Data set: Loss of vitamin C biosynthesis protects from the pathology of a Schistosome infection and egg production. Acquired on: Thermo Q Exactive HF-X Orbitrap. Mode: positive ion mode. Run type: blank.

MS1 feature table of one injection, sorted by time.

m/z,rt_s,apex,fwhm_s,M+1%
220.117,85,1.7e5,10,-
87.055,85,1.2e5,16,-
447.115,85,1.1e5,23,-
180.065,85,1.1e5,22,-
135.101,85,1.1e5,11,-
228.232,85,5.8e4,8,-
135.120,86,3.1e5,13,-
136.021,86,2.1e5,20,-
464.142,86,1.7e5,10,-
138.091,86,1.4e5,9,-
195.137,86,8.7e4,15,-
154.086,86,8.4e4,21,-
158.081,86,6.5e4,9,-
112.050,88,1.3e5,17,-
74.060,88,1.2e5,8,-
394.287,88,7.6e4,13,-
445.118,89,5.8e5,37,-
402.178,89,2.2e5,26,21
112.087,90,7.3e5,26,-
170.128,90,4.1e5,30,-
155.154,90,8.5e4,7,-
113.059,90,8.4e4,18,-
148.096,90,8.1e4,15,-
167.106,90,7.0e4,14,-
314.145,90,5.2e4,7,-
144.102,90,4.5e4,12,-
197.000,91,2.2e5,7,-
111.091,91,1.6e5,26,-
204.123,91,1.5e5,21,-
199.001,91,1.5e5,7,-
250.177,91,1.1e5,12,-
72.044,91,8.2e4,10,-
452.320,91,5.1e4,14,-
210.111,91,4.7e4,12,-
353.115,92,5.3e5,13,-
305.123,92,3.8e5,16,-
166.090,92,3.6e5,16,-
162.076,92,2.0e5,12,-
118.065,92,1.9e5,5,-
97.076,92,1.6e5,28,-
101.071,92,1.6e5,20,-
212.100,92,1.5e5,9,-
419.314,92,1.5e5,25,-
372.099,92,1.3e5,12,-
116.107,92,1.1e5,12,-
185.092,92,1.1e5,16,-
236.149,92,1.1e5,15,-
708.509,92,1.1e5,7,-
316.079,92,1.0e5,16,-
232.154,92,1.0e5,14,-
300.288,92,9.6e4,14,-
88.021,92,9.2e4,18,-
520.330,92,7.2e4,9,-
432.236,92,4.9e4,10,-
143.117,92,4.3e4,22,-
144.927,93,4.6e5,30,-
202.180,93,4.1e5,40,-
198.087,93,3.7e5,13,-
160.901,93,2.2e5,29,-
223.063,93,2.0e5,32,-
463.145,93,2.0e5,37,-
152.047,93,2.0e5,24,-
118.110,93,1.4e5,16,-
212.101,93,1.3e5,13,-
373.097,93,9.7e4,18,-
654.329,93,9.4e4,12,-
155.106,93,9.0e4,12,-
111.044,93,8.3e4,10,-
165.091,93,7.2e4,8,-
430.088,93,7.0e4,35,-
139.086,93,6.0e4,22,-
160.096,93,6.0e4,25,-
272.257,93,6.0e4,7,-
375.098,93,5.8e4,10,-
190.107,93,5.5e4,15,-
684.199,93,5.1e4,9,-
482.403,93,5.1e4,10,-
125.060,93,4.4e4,9,-
115.075,93,4.3e4,9,-
446.118,94,2.0e5,40,-
138.066,94,1.0e5,22,-
106.086,94,9.7e4,28,-
382.043,94,9.4e4,9,-
391.283,94,9.1e4,22,-
520.337,94,6.8e4,6,-
286.309,94,6.0e4,7,-
193.158,94,5.8e4,9,-
118.078,94,5.8e4,14,-
213.094,94,5.1e4,9,-
128.953,96,5.1e5,24,-
154.044,96,1.0e5,20,-
141.065,96,9.3e4,12,-
206.991,96,8.4e4,23,-
87.100,96,5.0e4,9,-
181.025,97,3.4e5,45,-
176.139,97,1.8e5,8,-
245.081,97,1.6e5,8,-
132.065,97,8.6e4,22,-
251.149,97,8.5e4,8,-
178.035,97,5.9e4,17,-
186.148,97,5.6e4,15,-
420.330,97,5.5e4,6,-
166.126,98,1.5e5,13,-
463.248,98,1.4e5,6,-
268.132,98,1.2e5,20,-
126.102,98,7.7e4,7,-
638.306,98,7.7e4,13,-
217.133,98,6.7e4,12,-
212.164,98,5.4e4,15,-
118.065,99,2.2e5,6,-
424.280,99,8.4e4,8,-
101.107,99,7.0e4,12,-
772.271,99,3.9e4,16,-
204.995,100,1.2e5,24,-
226.191,100,6.9e4,24,-
181.097,100,3.7e4,9,-
166.082,101,1.4e5,10,-
385.152,101,1.2e5,15,-
153.091,101,5.9e4,20,-
82.065,101,5.0e4,14,-
229.118,101,4.6e4,10,-
262.110,101,3.8e4,14,-
116.070,103,8.1e5,63,-
197.092,103,3.6e4,8,-
84.064,104,2.0e5,51,-
194.117,104,1.4e5,16,-
197.000,104,8.7e4,8,-
157.133,105,6.2e4,15,-
83.046,105,4.7e4,13,-
208.154,105,4.4e4,5,-
358.367,105,3.9e4,7,-
196.126,105,3.6e4,8,-
250.941,106,6.3e4,15,-
118.084,108,1.7e5,10,-
295.102,108,1.1e5,44,-
388.127,108,6.4e4,14,-
171.076,108,5.1e4,10,-
167.154,108,3.6e4,5,-
195.087,109,1.4e5,61,-
153.065,109,5.7e4,14,-
78.956,111,3.4e5,10,-
96.922,111,1.8e5,17,-
80.948,111,1.7e5,11,-
130.049,111,1.6e5,28,-
292.035,111,8.3e4,13,-
107.966,111,8.1e4,6,-
98.919,111,6.0e4,14,-
232.061,112,2.2e5,14,-
104.992,112,2.0e5,16,-
112.895,112,1.7e5,13,-
94.929,112,1.3e5,33,-
175.107,112,1.1e5,8,-
252.048,112,1.0e5,16,-
99.092,112,9.6e4,11,-
308.008,112,8.5e4,8,-
537.392,112,7.1e4,16,-
612.180,112,6.5e4,7,-
82.945,112,5.7e4,10,-
194.997,112,5.0e4,13,-
398.398,112,4.8e4,18,-
162.899,112,3.7e4,8,-
198.052,113,1.7e5,22,-
248.035,113,1.6e5,16,-
166.090,113,1.6e5,7,-
120.065,113,1.3e5,36,-
445.163,113,1.2e5,16,-
170.096,113,1.1e5,30,-
438.378,113,5.6e4,9,-
134.081,113,5.4e4,6,-
193.158,113,5.3e4,10,-
77.813,113,5.1e4,14,-
206.066,113,4.3e4,13,-
111.044,113,3.9e4,7,-
215.102,114,1.6e5,14,-
212.151,114,1.6e5,15,-
221.084,114,1.4e5,26,-
118.063,114,1.4e5,37,-
98.984,114,6.5e4,22,-
400.252,114,6.0e4,6,-
431.084,114,5.5e4,15,-
117.074,114,4.7e4,10,-
103.086,114,4.6e4,8,-
139.123,114,4.3e4,10,-
152.948,115,2.7e5,19,-
76.039,115,2.0e5,11,-
387.192,115,1.2e5,11,-
82.052,115,9.6e4,55,-
405.198,115,6.7e4,16,-
531.406,115,6.1e4,10,-
212.113,115,5.5e4,8,-
564.358,115,5.3e4,10,-
203.183,115,5.1e4,16,-
782.567,115,4.0e4,6,-
128.107,116,2.1e5,18,-
189.123,116,1.9e5,18,-
165.078,116,1.7e5,7,-
217.104,116,1.7e5,11,-
205.118,116,1.6e5,11,-
194.084,116,1.3e5,22,-
166.096,116,1.2e5,7,-
